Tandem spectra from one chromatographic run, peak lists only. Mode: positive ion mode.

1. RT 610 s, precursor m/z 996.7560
147.120(0.51) 209.048(0.42) 229.001(1.00)
281.105(0.36) 293.142(0.38) 325.077(0.81)
339.092(0.43) 409.172(0.37) 433.299(0.67)
601.485(0.97)

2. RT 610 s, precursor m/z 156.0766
110.071(1.00) 114.066(0.14) 139.074(0.20)
156.079(0.09)

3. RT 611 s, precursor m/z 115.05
115.050(0.23) 115.095(1.00) 115.123(0.08)

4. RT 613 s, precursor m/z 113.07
113.060(0.13) 113.071(0.83) 113.084(0.17)
113.090(0.80) 113.107(1.00)

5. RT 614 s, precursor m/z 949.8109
213.006(0.36) 214.985(0.30) 229.001(1.00)
230.001(0.27) 247.012(0.26) 254.962(0.24)
325.077(0.20) 601.487(0.26) 602.488(0.57)
770.675(0.85)

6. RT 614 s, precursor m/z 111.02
110.071(0.04) 111.044(0.01) 111.057(0.01)
111.068(0.03) 111.092(1.00)

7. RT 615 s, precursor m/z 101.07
101.035(0.56) 101.071(1.00) 101.079(0.15)
101.108(0.26)

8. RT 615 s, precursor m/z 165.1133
107.061(0.08) 111.092(0.17) 122.071(0.14)
123.066(0.09) 123.092(0.12) 124.087(0.56)
125.095(0.11) 138.103(0.07) 148.087(0.41)
165.113(1.00)

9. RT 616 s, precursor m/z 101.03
101.035(0.65) 101.071(1.00) 101.079(0.19)
101.108(0.28)

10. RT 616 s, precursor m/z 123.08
123.066(0.13) 123.080(1.00) 123.092(0.78)
123.117(0.04)

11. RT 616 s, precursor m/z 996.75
147.119(0.44) 209.048(0.37) 229.001(1.00)
254.999(0.32) 267.089(0.33) 293.142(0.36)
325.077(0.59) 409.170(0.36) 433.297(0.66)
601.485(0.77)

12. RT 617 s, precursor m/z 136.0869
107.060(0.02) 109.011(0.05) 109.076(0.30)
115.004(0.01) 119.061(0.07) 121.064(0.01)
136.087(1.00)

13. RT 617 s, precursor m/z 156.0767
110.071(1.00) 114.066(0.18) 139.074(0.17)
139.123(0.02) 156.081(0.14)

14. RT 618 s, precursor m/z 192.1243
109.076(0.12) 110.071(0.36) 111.080(0.14)
112.087(0.13) 149.082(0.14) 150.103(0.17)
151.097(0.33) 152.105(0.12) 175.098(0.21)
192.124(1.00)

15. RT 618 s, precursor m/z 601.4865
197.011(0.17) 198.990(0.11) 213.006(0.35)
214.986(0.41) 229.001(1.00) 232.995(0.21)
247.012(0.21) 267.090(0.17) 281.105(0.11)
283.085(0.09)

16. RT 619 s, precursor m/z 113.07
113.060(0.10) 113.071(0.74) 113.084(0.12)
113.090(0.74) 113.107(1.00)

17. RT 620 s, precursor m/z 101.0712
101.035(0.59) 101.071(1.00) 101.079(0.14)
101.108(0.28)

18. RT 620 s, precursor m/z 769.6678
197.011(0.14) 198.991(0.11) 213.006(0.28)
214.985(0.37) 229.001(1.00) 230.981(0.05)
232.995(0.18) 247.011(0.18) 267.089(0.05)
769.668(0.11)

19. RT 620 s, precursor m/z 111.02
110.071(0.05) 111.044(0.01) 111.056(0.02)
111.068(0.03) 111.092(1.00)

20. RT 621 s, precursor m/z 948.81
213.006(0.26) 214.985(0.30) 229.001(1.00)
247.012(0.22) 254.962(0.25) 254.999(0.19)
281.105(0.19) 325.076(0.22) 601.485(0.65)
769.673(0.73)

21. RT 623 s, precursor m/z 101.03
101.035(0.62) 101.071(1.00) 101.079(0.17)
101.108(0.27)

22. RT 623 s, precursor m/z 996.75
147.119(0.43) 209.048(0.37) 229.001(1.00)
254.963(0.32) 281.104(0.35) 293.141(0.32)
325.077(0.64) 339.093(0.33) 433.299(0.73)
601.485(0.77)

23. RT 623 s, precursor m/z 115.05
114.318(0.02) 115.050(0.19) 115.095(1.00)
115.123(0.06)

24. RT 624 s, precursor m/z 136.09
109.011(0.02) 109.076(0.30) 119.060(0.07)
136.087(1.00)

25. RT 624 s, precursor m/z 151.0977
105.070(0.02) 107.086(0.04) 109.065(0.03)
109.076(0.07) 110.071(0.43) 111.079(0.68)
124.087(0.15) 133.101(0.02) 134.071(0.10)
151.098(1.00)

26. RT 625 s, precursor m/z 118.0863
100.112(0.42) 118.086(1.00)

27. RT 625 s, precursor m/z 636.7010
254.284(0.06) 268.299(0.15) 282.315(0.21)
310.347(0.08) 482.529(1.00) 506.565(0.09)
510.561(0.07) 520.581(0.08) 538.590(0.06)
548.614(0.05)

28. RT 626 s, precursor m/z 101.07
101.035(0.61) 101.071(1.00) 101.079(0.18)
101.108(0.23)

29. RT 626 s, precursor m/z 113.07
113.060(0.13) 113.071(0.87) 113.084(0.20)
113.090(1.00) 113.107(0.98)

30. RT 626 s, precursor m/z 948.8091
213.006(0.27) 214.985(0.32) 229.001(1.00)
247.011(0.24) 254.963(0.20) 254.999(0.18)
281.104(0.19) 325.077(0.24) 601.485(0.66)
769.673(0.66)

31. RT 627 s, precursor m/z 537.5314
281.294(0.21) 282.279(1.00) 299.062(0.05)
299.305(0.13) 300.063(0.05)

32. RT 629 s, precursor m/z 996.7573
147.120(0.53) 209.048(0.45) 213.006(0.34)
229.001(1.00) 281.104(0.46) 293.142(0.43)
325.077(0.62) 409.171(0.48) 433.297(0.82)
601.485(0.93)

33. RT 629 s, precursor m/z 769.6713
197.011(0.17) 198.990(0.13) 213.006(0.28)
214.986(0.44) 229.001(1.00) 230.980(0.04)
232.996(0.16) 247.011(0.26) 248.991(0.05)
769.674(0.15)

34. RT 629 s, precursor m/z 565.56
281.295(0.20) 282.279(1.00) 299.305(0.14)
309.326(0.22) 310.310(0.89) 327.336(0.13)

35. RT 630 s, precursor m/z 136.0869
107.061(0.01) 108.056(0.01) 109.011(0.02)
109.076(0.32) 119.060(0.06) 136.087(1.00)

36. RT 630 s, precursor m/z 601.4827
197.011(0.21) 198.991(0.13) 213.006(0.33)
214.985(0.37) 229.001(1.00) 230.980(0.09)
232.997(0.14) 247.012(0.20) 267.090(0.14)
281.105(0.11)

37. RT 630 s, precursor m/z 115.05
102.134(0.07) 115.050(1.00)

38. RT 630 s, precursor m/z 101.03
101.035(0.59) 101.071(1.00) 101.079(0.16)
101.108(0.21)

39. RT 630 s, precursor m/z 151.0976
107.086(0.05) 109.065(0.02) 109.076(0.07)
110.071(0.49) 111.079(0.70) 123.080(0.02)
124.087(0.13) 133.101(0.02) 134.071(0.10)
151.098(1.00)

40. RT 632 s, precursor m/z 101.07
101.035(0.55) 101.071(1.00) 101.079(0.15)
101.108(0.25)

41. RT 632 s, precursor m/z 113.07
113.060(0.11) 113.071(0.66) 113.084(0.16)
113.090(0.77) 113.107(1.00)

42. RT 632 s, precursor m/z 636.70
254.283(0.08) 268.299(0.12) 282.315(0.20)
310.347(0.08) 464.520(0.08) 482.529(1.00)
506.566(0.07) 510.562(0.06) 520.579(0.08)
538.591(0.06)

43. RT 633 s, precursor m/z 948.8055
213.006(0.30) 214.985(0.27) 229.001(1.00)
247.012(0.24) 254.963(0.24) 254.999(0.17)
281.105(0.22) 325.077(0.23) 601.485(0.70)
769.673(0.68)

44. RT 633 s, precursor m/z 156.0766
110.071(1.00) 114.066(0.14) 115.051(0.03)
139.074(0.27)

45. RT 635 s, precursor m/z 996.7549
147.119(0.53) 209.047(0.40) 213.006(0.30)
229.001(1.00) 281.105(0.37) 293.141(0.41)
325.077(0.58) 409.171(0.41) 433.298(0.64)
601.485(0.75)

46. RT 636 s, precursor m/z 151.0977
107.086(0.05) 109.064(0.02) 109.076(0.08)
110.071(0.46) 111.079(0.64) 124.087(0.14)
134.071(0.09) 151.098(1.00)

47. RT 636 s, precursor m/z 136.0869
107.061(0.01) 109.011(0.02) 109.076(0.30)
119.061(0.06) 121.064(0.01) 121.088(0.02)
136.087(1.00)

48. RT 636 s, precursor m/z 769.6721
197.012(0.17) 198.990(0.10) 213.006(0.26)
214.985(0.32) 229.001(1.00) 230.980(0.08)
232.996(0.20) 247.012(0.24) 248.990(0.08)
769.670(0.11)

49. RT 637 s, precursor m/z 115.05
107.073(0.07) 115.050(1.00)

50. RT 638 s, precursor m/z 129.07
101.071(0.02) 111.081(0.02) 111.092(0.11)
112.095(1.00)

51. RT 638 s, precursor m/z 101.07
101.035(0.64) 101.071(1.00) 101.079(0.15)
101.108(0.25)

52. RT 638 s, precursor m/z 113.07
113.060(0.12) 113.071(0.78) 113.084(0.18)
113.090(0.99) 113.107(1.00)

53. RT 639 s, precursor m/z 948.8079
213.006(0.30) 214.986(0.34) 229.001(1.00)
240.983(0.20) 247.011(0.24) 254.962(0.22)
254.999(0.21) 325.077(0.24) 601.486(0.66)
769.673(0.70)

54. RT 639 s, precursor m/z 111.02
110.071(0.06) 111.044(0.01) 111.055(0.01)
111.068(0.03) 111.092(1.00)

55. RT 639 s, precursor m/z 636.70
254.284(0.09) 268.300(0.12) 282.315(0.21)
310.346(0.08) 464.515(0.07) 482.528(1.00)
506.566(0.07) 510.561(0.07) 520.581(0.08)
538.590(0.09)

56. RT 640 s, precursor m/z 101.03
101.035(0.71) 101.071(1.00) 101.079(0.17)
101.108(0.22)

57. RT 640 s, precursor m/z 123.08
115.125(0.02) 123.079(1.00)

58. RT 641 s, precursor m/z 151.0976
107.086(0.05) 109.065(0.03) 109.076(0.07)
109.102(0.03) 110.071(0.47) 111.079(0.68)
124.087(0.12) 133.101(0.02) 134.071(0.10)
151.098(1.00)

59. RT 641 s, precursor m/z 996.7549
147.120(0.51) 209.047(0.35) 229.001(1.00)
254.962(0.31) 281.105(0.38) 293.141(0.37)
325.076(0.55) 339.092(0.38) 433.297(0.57)
601.486(0.76)

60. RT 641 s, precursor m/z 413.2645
105.938(0.05) 189.015(0.26) 206.808(0.06)
258.010(0.06) 301.141(0.65) 413.264(1.00)

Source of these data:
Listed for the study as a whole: Homo sapiens, Felis catus
Instrument: qExactive
Extract: 70% methanol swab extract
Method: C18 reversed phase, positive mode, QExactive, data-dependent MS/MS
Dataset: Fermentation Festival Samples GNPS
Repository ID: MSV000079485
